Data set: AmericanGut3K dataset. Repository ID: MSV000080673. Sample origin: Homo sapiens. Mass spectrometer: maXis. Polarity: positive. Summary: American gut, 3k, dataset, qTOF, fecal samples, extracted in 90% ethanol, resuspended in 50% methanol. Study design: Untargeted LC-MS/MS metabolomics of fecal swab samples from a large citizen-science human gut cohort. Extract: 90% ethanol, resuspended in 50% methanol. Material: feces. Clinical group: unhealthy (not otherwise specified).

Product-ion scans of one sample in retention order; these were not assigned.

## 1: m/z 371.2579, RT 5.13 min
371.2599 100
325.2530 87
147.1172 24
199.1489 23
145.1018 18
353.2479 18
326.2585 14
159.1174 13
213.1628 13
336.2409 12
81.0714 11
335.2373 11
165.1284 11
119.0871 10
197.1351 9
187.1504 9
243.1377 8
157.1035 8
148.1189 7
354.2496 7
291.2169 7
307.2428 6

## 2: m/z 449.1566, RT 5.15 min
444.1527 100
426.1427 52
421.1260 30
445.1588 27
383.0984 25
405.1639 15
288.9821 13
447.2547 13
447.3030 12
442.1570 12
403.1224 11
446.1785 10
371.2622 10
187.0219 10
429.1640 9
202.9763 9
422.1351 9
424.1309 9
447.1968 8
283.1055 8
325.2549 8
384.1043 8

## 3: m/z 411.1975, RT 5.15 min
411.2009 100
409.2226 65
351.1779 35
349.2010 13
93.0713 13
350.1976 10
291.1515 9
119.0856 9
189.1587 8
409.1359 8
147.1182 7
290.1773 7
79.0566 7
131.0826 7
307.1493 6
313.1580 6
181.0919 6
289.1876 6
294.2220 6
149.1335 5
201.9238 5
292.1998 5

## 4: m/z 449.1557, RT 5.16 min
444.1515 100
426.1386 70
421.1352 57
445.1513 34
427.1404 13
428.1338 11
405.1619 10
383.0961 10
446.1593 9
385.0963 8
447.1565 8
403.1199 8
189.0320 7
442.1538 7
422.1361 7
187.0146 7
277.0036 7
363.0652 7
408.1294 7
177.0015 6
428.1788 6
384.0926 6

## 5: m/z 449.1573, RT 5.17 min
444.1497 100
426.1396 59
421.1317 31
427.1417 21
445.1541 21
446.1504 15
428.1809 12
422.1326 11
423.1721 9
133.0869 8
367.0935 8
426.0806 8
403.1226 8
231.0801 8
409.1365 7
180.9952 7
383.1028 7
387.1467 6
347.0442 6
149.1310 6
447.2491 6
442.1310 5

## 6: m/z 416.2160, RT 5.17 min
119.0854 100
266.2841 27
135.0795 20
399.3199 9
129.0533 6
120.0876 5
267.2866 4

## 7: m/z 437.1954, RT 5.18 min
437.1947 100
407.1205 23
412.1238 15
430.1325 13
303.1208 5
416.1885 4
370.0808 4
171.1407 4
408.1224 4
384.1277 4
396.1198 4
178.1616 3
277.0124 3
357.1592 3
397.2301 3
205.1915 3
348.0626 3
405.1531 3
135.1177 3
259.1708 3
390.1462 3
195.0705 3

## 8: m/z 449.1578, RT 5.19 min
444.1501 100
426.1429 40
445.1541 40
421.1351 32
427.1435 18
383.0971 13
447.2934 13
422.1375 11
405.1608 11
401.1167 10
428.1523 9
442.1656 8
277.0083 8
363.0601 8
424.1611 8
173.0846 7
447.1607 7
428.1241 6
446.1554 6
231.0435 6
403.1335 5
325.0187 5

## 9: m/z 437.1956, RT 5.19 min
437.1950 100
412.1250 47
430.1290 37
431.1368 22
369.0817 20
407.1186 18
432.1693 16
409.1619 13
192.1799 13
105.0687 11
412.2184 11
365.0849 11
191.0141 10
319.1895 10
218.0614 10
278.0106 9
431.1013 9
432.1282 9
371.0943 9
435.2961 9
192.1562 9
273.1064 9

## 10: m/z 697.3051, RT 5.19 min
697.3101 100
255.1791 27
577.2609 15
637.2936 15
638.2809 14
337.1767 14
243.1548 11
256.1800 10
171.1227 9
145.0996 8
277.1546 8
380.2325 8
487.1104 7
177.1109 7
268.9954 7
694.3994 7
155.0936 7
379.1718 7
659.3146 7
196.9930 6
237.1433 6
431.2478 6

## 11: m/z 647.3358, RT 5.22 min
335.1655 100
645.4188 38
336.1693 15
608.3825 14
644.0123 12
102.0664 11
203.1098 10
281.1728 10
318.2955 9
628.8571 9
495.5710 9
143.0304 9
197.0250 9
252.0262 9
117.0703 8
347.2059 8
545.3511 8
216.1331 8
468.2970 8
645.0356 8
116.0589 8
99.1131 7

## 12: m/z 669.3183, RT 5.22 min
357.1452 100
358.1524 22
669.3182 15
343.1340 13
368.2183 13
133.0920 11
337.1780 11
569.3982 9
666.3541 9
596.2957 7
260.0541 6
195.1747 6
80.0544 6
121.1014 6
307.0655 6
531.2867 6
573.3254 6
181.1082 6
411.1753 6
533.2940 6
591.4023 5
79.0533 5

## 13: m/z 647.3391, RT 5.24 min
335.1671 100
645.4199 32
647.3299 26
644.0071 26
467.3552 25
336.1628 20
133.0843 15
177.1159 15
298.3530 15
353.1735 14
117.0721 14
131.0800 11
89.0572 11
171.1402 11
273.2509 11
285.1819 11
644.2937 11
123.0784 10
357.1518 10
511.2717 10
618.6635 10
85.1028 10

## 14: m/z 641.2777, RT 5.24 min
641.2771 100
639.3080 37
199.1481 36
581.2649 26
582.2628 15
401.1980 14
459.2313 13
402.2072 13
200.1558 12
605.4093 12
331.1989 11
254.1491 10
606.2668 10
122.1062 9
522.2294 9
278.1848 8
143.0840 8
343.1344 8
579.2666 8
620.4720 8
623.4316 7
635.3548 7

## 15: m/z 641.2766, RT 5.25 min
641.2766 100
639.2937 43
582.2717 32
521.2395 31
581.2578 29
199.1477 25
129.0704 17
579.2834 17
200.1563 14
305.2456 12
401.1881 12
639.3896 12
519.2648 11
637.6704 10
89.0581 10
157.1039 9
341.1732 9
637.0093 9
257.1982 8
331.2148 8
525.0510 8
199.2181 8

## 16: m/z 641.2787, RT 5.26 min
641.2792 100
639.3044 25
199.1478 22
581.2584 12
582.2604 7
521.2298 5
461.2364 4
259.1714 4
522.2507 4
133.1019 4
401.1964 4
177.1122 4
145.0993 4
146.1026 3
257.1913 3
639.2315 3
295.1725 3
357.1523 3
578.2695 3
579.2719 3
201.1356 3
341.1718 3

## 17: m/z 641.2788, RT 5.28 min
641.2789 100
639.2966 58
521.2314 26
199.1458 24
581.2593 16
257.1902 13
579.2751 11
582.2616 10
581.2999 8
459.2299 8
157.0995 8
399.2151 7
401.1976 7
519.2507 7
215.1435 6
163.1131 6
259.1707 5
133.0899 5
628.0934 5
521.2927 5
522.2425 4
145.0957 4

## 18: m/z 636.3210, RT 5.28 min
559.2737 100
199.1487 94
579.2752 54
259.1633 52
171.1151 34
557.2990 30
317.2124 30
560.2874 28
129.0706 27
143.0834 26
271.1526 25
636.3232 24
133.0885 23
135.0921 22
319.1829 22
428.2265 22
260.1796 21
519.2524 21
141.0754 20
117.0669 19
144.0772 19
320.1986 19

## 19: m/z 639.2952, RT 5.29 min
639.2997 100
199.1479 39
580.2800 25
559.2706 24
259.1706 22
579.2843 21
200.1528 17
331.1960 15
581.2512 15
319.1909 15
521.2357 14
637.2698 14
325.2557 14
637.3038 13
345.2044 12
133.0845 11
143.0826 11
459.2295 11
501.2510 11
155.0988 11
101.0640 10
185.1538 10

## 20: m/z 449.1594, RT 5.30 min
444.1489 100
426.1383 56
383.0957 31
421.1352 26
445.1534 25
423.1328 23
427.1355 21
405.1604 12
217.0337 11
428.1480 11
401.1047 10
338.2759 9
442.1536 9
275.1674 8
180.9963 8
240.9609 8
384.0952 8
446.1672 8
403.1198 8
351.1408 8
355.0799 8
385.1105 8

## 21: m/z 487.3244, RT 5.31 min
487.3250 100
426.1357 50
444.1504 44
421.1391 31
383.1158 23
422.1323 18
383.1588 18
413.2514 17
145.0992 17
442.1598 14
442.1838 14
147.1177 14
379.0621 14
445.1566 14
419.1717 12
175.1533 11
107.0609 11
367.1063 11
484.3714 11
156.1077 10
309.2129 10
165.1650 10

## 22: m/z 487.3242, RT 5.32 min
487.3238 100
426.1414 59
444.1479 57
419.1700 22
421.1321 20
437.1865 17
449.1572 16
442.1601 12
203.1814 12
353.2230 11
384.1062 11
221.0220 10
348.0583 10
383.0989 10
196.0863 9
365.0955 9
133.1005 9
424.1255 9
293.2039 8
413.2522 8
445.1570 8
368.1096 8

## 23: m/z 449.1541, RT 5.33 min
444.1511 100
426.1422 93
421.1348 86
445.1590 42
383.1024 19
427.1378 18
203.0435 15
235.0044 12
423.6638 12
437.1823 12
419.1717 11
189.0380 11
403.1108 11
211.0022 10
423.1775 10
424.1481 10
336.0659 10
385.1049 9
381.0773 9
447.2865 9
279.0854 8
446.1461 8

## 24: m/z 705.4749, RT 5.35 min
357.2778 100
358.2834 19
375.2878 12
135.1183 7
235.1692 7
243.2097 6
175.1487 5
261.1932 5
213.1585 4
215.1825 4
703.4508 4

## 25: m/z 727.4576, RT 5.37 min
415.2801 100
416.2841 41
433.2938 14
413.2623 11
725.3426 10
358.2867 9
323.2475 7
434.2943 6
357.2892 5
724.3304 4
619.3894 4
439.2402 4

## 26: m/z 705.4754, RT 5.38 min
357.2778 100
355.2642 43
358.2841 28
373.2759 26
374.2794 10
356.2676 8
337.2476 7
375.2910 7
343.2292 7
261.1855 6
371.1665 6
339.2690 6
173.1293 5
197.1498 5
247.1683 5
123.0803 4
175.1487 4
376.2956 4
135.1199 4
216.1807 4

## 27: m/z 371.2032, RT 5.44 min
371.2025 100
355.2610 6
251.2043 5
351.3979 3
147.1178 3
328.7192 3
337.2668 3
91.0573 3
150.1345 2
111.0428 2
227.0769 2
347.8566 2
231.1020 2
253.1557 2
163.1496 2
128.0716 2
301.7999 2
347.7321 2
171.1110 2
209.0965 2
233.1309 2
238.1622 2

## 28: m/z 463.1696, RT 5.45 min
435.1515 100
458.1711 66
440.1512 60
460.1707 38
459.1663 31
441.1490 28
417.1328 22
397.1032 20
437.1884 16
369.0852 14
443.0369 14
452.9749 14
419.1688 14
427.1500 13
219.0245 13
398.1191 13
400.1040 13
206.1600 12
442.1499 12
181.0475 11
255.0029 11
293.1172 11

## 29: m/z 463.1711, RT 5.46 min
458.1644 100
440.1545 72
435.1490 26
441.1483 21
395.1011 15
399.1284 14
437.1523 14
203.0522 13
227.0551 11
459.1593 11
460.1956 10
379.0930 10
397.1162 9
398.1093 9
461.1644 9
415.1301 8
126.0256 8
401.1331 8
442.3261 8
220.9991 7
225.0675 7
275.9751 7

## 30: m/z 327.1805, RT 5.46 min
327.1805 100
185.0238 32
199.0463 28
285.1517 24
105.0687 24
307.9154 18
91.0602 15
135.0269 15
169.0033 15
119.0859 13
133.0646 13
251.0757 13
309.2929 12
159.0111 12
190.1682 12
177.0743 11
294.2187 11
191.0508 10
223.0844 10
282.2801 9
231.0764 8

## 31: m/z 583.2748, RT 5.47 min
583.2762 100
581.2934 55
523.2560 18
463.2264 8
261.1903 6
521.2687 6
461.2623 6
101.0579 5
522.2761 5
503.2891 5
524.2635 5
341.2062 4
558.0216 4
201.1647 4
581.4048 4
131.0860 3
145.0976 3
147.1162 3
91.0517 3
401.2281 3
133.0995 3
581.1536 3

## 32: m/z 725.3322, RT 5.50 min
725.3408 100
723.4371 16
485.2589 15
605.3064 13
723.3392 13
425.2298 12
667.2803 11
607.2722 11
343.2223 10
665.2977 10
371.1599 9
545.2748 9
366.2188 8
225.1626 8
95.0856 8
221.1380 8
227.2121 8
265.2001 8
199.1454 7
487.2604 7
586.8142 7
245.1458 7

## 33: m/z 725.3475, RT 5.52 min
665.3212 100
666.3041 72
723.4550 71
131.0717 65
606.3010 64
605.2824 54
133.0874 47
365.2052 47
723.3710 47
667.3108 46
454.1870 45
721.3577 43
366.1967 41
487.2625 41
305.1946 40
321.1784 39
428.2564 39
714.8962 39
486.2467 38
607.2748 37
722.9392 36
723.7026 36

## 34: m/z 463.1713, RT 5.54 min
458.1624 100
440.1568 98
459.1771 50
397.1100 44
435.1476 42
441.1641 33
417.1362 27
436.1580 22
460.1593 22
181.9657 13
457.1778 13
399.1327 12
330.9995 12
393.0910 12
399.1020 12
442.1849 12
418.1405 11
205.0054 11
395.1004 11
256.9525 10
415.1441 10
283.0316 10

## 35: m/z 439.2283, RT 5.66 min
439.2315 100
437.2514 26
199.1690 11
379.2097 9
319.1903 6
377.2260 6
397.1092 5
177.1671 4
116.9288 3
161.1087 3
317.2085 3
371.1609 3
199.1186 3
133.0867 3
259.1691 3
303.1952 3
173.1075 3
301.2277 3
423.3259 3
435.1624 2
209.1030 2
233.8302 2

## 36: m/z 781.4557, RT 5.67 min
781.4539 100
779.5138 32
778.4973 10
777.4907 10
523.2631 9
778.4614 9
121.1033 8
199.1728 8
777.4626 8
89.0610 8
471.2859 7
337.2574 7
343.0587 7
688.5264 7
758.3360 7
134.0979 6
223.1175 6
443.2506 6
548.7918 6
563.3238 6
627.2993 6
389.2156 6

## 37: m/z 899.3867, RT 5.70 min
899.3926 100
897.4202 48
839.3869 17
837.3999 15
87.0443 10
657.3178 10
843.5148 9
777.3657 9
157.1019 8
335.1597 8
848.5115 8
143.0861 7
820.5807 7
851.1397 7
176.1202 6
665.8577 6
397.2848 6
859.6432 6
243.1412 6
827.4797 6
128.0618 6
388.2477 6

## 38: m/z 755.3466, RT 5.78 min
755.3513 100
753.3706 74
693.3461 26
513.2759 20
694.3444 15
695.3288 13
753.5018 12
753.4683 12
313.2145 11
752.3740 10
455.2436 10
633.3188 9
693.0753 8
635.3077 8
753.2751 8
696.3321 8
753.7009 8
697.3167 8
515.2553 7
154.1033 6
201.0219 6
177.0794 6

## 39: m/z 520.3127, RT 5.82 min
443.2640 100
383.2397 86
203.1788 81
323.2212 66
147.1158 51
444.2646 42
133.0877 39
384.2511 39
263.2047 38
449.1688 37
441.2864 36
403.2541 35
177.1096 31
204.1841 29
121.1014 27
161.1337 26
381.2570 23
472.1821 23
395.1313 20
431.1653 19
321.2421 19
454.1720 19

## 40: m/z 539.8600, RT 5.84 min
537.2643 100
538.2693 36
133.0843 30
177.1107 28
417.2227 26
490.3021 25
89.0586 24
232.1316 20
265.1630 18
261.1350 15
199.1220 14
477.2495 14
309.1907 13
462.2706 13
284.1863 13
410.7307 12
436.7543 12
276.1554 11
539.8642 11
361.2400 11
155.1012 11
139.1551 10

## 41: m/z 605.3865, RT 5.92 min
605.3909 100
603.3986 39
229.1940 27
529.3000 20
469.2809 18
556.3542 11
173.1334 11
549.2967 10
133.0841 9
409.2559 8
556.8612 8
289.2171 8
119.0845 8
177.1064 7
204.1020 7
95.0869 7
467.2987 7
557.3697 7
243.2075 6
525.3090 6
527.3210 6
530.3019 6

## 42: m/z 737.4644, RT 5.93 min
737.4582 100
735.4868 62
734.4800 42
733.4693 19
710.4471 19
89.0595 18
735.4335 17
345.2488 16
128.1154 15
188.0944 15
735.3649 15
217.1888 13
295.9738 13
553.3272 13
310.0880 13
157.0808 13
385.1674 12
593.7026 12
151.1489 12
363.2191 11
514.2332 11
563.3819 11

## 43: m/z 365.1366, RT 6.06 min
126.0567 100
189.0050 83
201.7782 78
163.1515 75
218.1370 75
81.0702 72
255.2023 70
166.1635 67
153.1277 62
190.9790 55
303.1331 55
351.2805 55
109.0839 52
165.1236 52
196.8779 52
145.0509 47
298.9500 45
267.1881 42
347.1431 42

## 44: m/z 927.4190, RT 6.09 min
927.4156 100
925.4404 58
925.5444 21
923.5778 19
867.3991 16
807.3918 13
865.4306 11
133.0839 11
868.3937 11
507.2662 10
846.4359 10
745.3763 10
365.2533 10
567.2899 10
426.2779 9
425.2630 9
89.0590 8
627.3481 8
748.3552 7
870.4652 7
565.3120 7
177.1086 6

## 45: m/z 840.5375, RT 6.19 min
840.5373 100
837.5049 11
838.0040 8
227.1995 4
838.5058 4
839.0095 3
836.5854 3
228.2040 2
639.3552 2
133.0852 1
177.1119 1
837.5872 1

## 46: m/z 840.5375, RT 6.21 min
840.5383 100
227.2007 5
837.5041 5
838.0029 4
836.5925 3
838.5089 3
228.2050 3
133.0860 2
639.3597 2
837.5883 1

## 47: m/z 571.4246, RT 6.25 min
227.2006 100
553.3962 16
228.2046 16
571.4249 11
554.3986 5
133.0854 5

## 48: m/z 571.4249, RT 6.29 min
227.2007 100
553.3950 17
228.2038 16
571.4247 10
554.3964 6
89.0596 5
133.0853 4

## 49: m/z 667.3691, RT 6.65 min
667.3665 100
665.3883 32
227.2000 21
607.3418 20
547.3201 20
325.2745 16
487.3033 10
89.0578 8
133.0869 8
605.3618 8
664.3891 6
608.3422 6
427.2836 5
664.4683 5
326.2701 4
488.3008 3
606.3684 3
548.3183 3
81.0712 3
255.2311 3
149.1310 3
354.2212 3

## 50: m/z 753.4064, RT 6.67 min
753.4064 100
751.4256 46
751.4738 33
750.4709 31
749.4664 28
325.2742 26
693.3801 18
694.3909 17
453.3041 15
633.3561 14
133.0849 13
573.3485 12
513.3171 11
307.2620 10
199.1351 10
691.3945 9
177.1092 9
227.1995 8
749.4136 8
221.1372 8
89.0615 7
571.3467 7

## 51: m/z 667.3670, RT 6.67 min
667.3713 100
665.3903 31
607.3456 25
547.3234 17
487.3044 16
608.3489 13
227.1998 13
325.2750 9
89.0584 7
548.3290 7
133.0889 6
124.0821 5
427.2749 5
481.2675 5
663.4616 5
664.4541 5
187.1483 4
605.3737 4
485.3165 4
545.3293 4
664.3956 4
307.2613 4

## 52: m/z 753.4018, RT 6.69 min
753.4008 100
749.4684 36
750.4668 29
751.4226 26
693.3807 17
633.3570 13
89.0598 10
513.3162 10
691.4041 9
694.3931 9
573.3407 9
177.1107 9
453.3023 8
133.0842 6
574.3569 6
751.8183 6
571.3644 5
201.1645 5
695.3886 5
133.1021 4
307.2692 4
311.2736 4

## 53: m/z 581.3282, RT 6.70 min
581.3293 100
227.2015 52
521.3083 21
579.3435 11
577.8568 11
89.0601 10
401.2682 9
578.3657 9
228.2009 8
133.0867 8
461.2834 8
255.2314 7
462.2945 6
87.0456 5
149.1308 5
102.0675 4
325.2709 4
519.3229 4
342.2521 4
259.2450 3
522.3153 3
553.3887 3

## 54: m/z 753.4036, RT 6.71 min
753.4063 100
751.4257 30
751.5059 20
693.3830 18
750.4827 13
749.4751 12
513.3196 10
694.3928 10
633.3627 9
573.3370 8
750.4109 8
634.3759 6
177.1094 5
133.0863 5
453.3001 5
574.3403 5
571.3741 5
89.0588 5
691.4146 4
631.3782 4
312.2786 4
155.1023 3

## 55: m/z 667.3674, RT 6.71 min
667.3647 100
665.3915 25
607.3491 19
547.3239 16
307.2629 14
89.0596 11
325.2737 10
608.3495 9
487.3001 8
427.2809 7
548.3320 6
656.3964 6
545.3353 6
133.0995 6
203.1775 6
428.2901 5
633.4559 5
664.3973 5
609.3541 5
133.0834 5
243.1479 5
95.0871 4

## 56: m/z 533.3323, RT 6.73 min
533.3316 100
255.2332 87
227.1996 27
531.3868 24
133.0862 21
522.8442 14
256.2349 11
89.0588 11
530.8561 10
177.1145 7
531.3121 7
102.0686 6
87.0438 5
530.3099 5
337.2266 5
525.2822 4
522.3486 4
199.1306 4
289.1641 4
232.1267 4
231.2106 4

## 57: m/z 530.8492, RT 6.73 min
255.2321 100
529.2952 36
256.2346 9
530.8558 9
522.3336 9
522.8563 8
89.0606 7
177.1137 7
133.0836 6
457.2691 5
520.3698 5
166.0879 4
257.2344 4

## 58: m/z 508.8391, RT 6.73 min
255.2317 100
227.2003 40
89.0585 17
507.2904 15
256.2388 14
133.0841 13
177.1124 13
228.2009 7
506.3181 7
508.8373 5
155.0980 5

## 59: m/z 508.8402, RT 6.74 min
255.2316 100
227.2003 50
89.0599 18
256.2348 16
133.0840 11
507.2850 9
228.2028 8
508.8392 6
500.3222 5
465.3442 4
210.1178 4
254.1423 4

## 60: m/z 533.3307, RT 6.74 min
533.3343 100
255.2327 68
531.3531 30
531.3861 26
256.2353 12
530.2984 12
531.2953 9
227.2035 8
530.8478 7
166.0913 7
177.1161 7
325.2734 6
221.1393 5
133.0859 5
522.3312 5
522.8482 5
307.2619 5
298.1682 4
293.1974 4
523.8409 4
183.1378 4
232.1283 3

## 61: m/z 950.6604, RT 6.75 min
255.2327 100
950.6669 54
256.2323 23
133.0856 9
89.0592 4

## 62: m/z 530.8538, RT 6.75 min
255.2305 100
529.2966 42
256.2358 17
177.1114 12
89.0583 11
522.3341 11
210.1209 7
257.2404 7
255.1931 6
166.0902 5
528.0712 5
528.8653 5
133.0834 5
315.2159 5
95.0833 4
131.0711 4
85.0984 4

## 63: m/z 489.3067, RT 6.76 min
489.3050 100
255.2325 88
256.2366 17
89.0585 13
487.3623 12
133.0859 11
227.2002 6
486.8248 5
478.3117 4
177.1129 4
210.1195 4
233.2285 4
